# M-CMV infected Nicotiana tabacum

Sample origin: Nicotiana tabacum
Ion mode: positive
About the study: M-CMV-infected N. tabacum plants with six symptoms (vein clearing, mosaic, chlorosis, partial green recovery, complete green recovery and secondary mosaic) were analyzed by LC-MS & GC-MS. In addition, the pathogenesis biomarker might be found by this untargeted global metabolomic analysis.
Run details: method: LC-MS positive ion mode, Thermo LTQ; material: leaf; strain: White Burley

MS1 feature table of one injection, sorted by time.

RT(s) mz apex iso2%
326 782.7 8.8e3 -
326 581.6 8.3e3 -
327 605.4 3.7e4 -
327 353.4 3.1e4 -
327 390.4 1.7e4 -
327 861.0 1.7e4 -
327 741.5 1.4e4 -
327 819.8 1.3e4 -
327 834.8 1.2e4 -
327 813.9 1.0e4 -
327 946.8 9.4e3 -
327 264.3 8.9e3 -
327 735.0 8.6e3 -
327 865.7 1.1e4 -
327 945.8 9.2e3 -
327 852.7 9.0e3 -
328 765.7 4.1e4 -
328 837.7 8.6e3 -
328 268.2 4.7e4 -
328 696.5 3.8e4 -
328 863.8 2.4e4 -
328 591.6 2.4e4 26
328 935.6 2.0e4 -
328 751.8 1.6e4 -
328 853.8 1.5e4 -
328 995.7 1.5e4 -
328 834.1 1.5e4 -
329 617.7 1.2e4 -
329 654.8 8.7e3 -
329 319.4 3.3e4 -
329 298.5 2.4e4 -
329 396.6 1.7e4 -
329 753.9 1.1e4 -
329 299.4 3.9e4 -
329 233.3 2.5e4 -
329 231.2 2.1e4 -
329 215.3 1.7e4 -
329 817.8 1.5e4 -
329 232.4 1.4e4 -
329 411.3 9.4e3 -
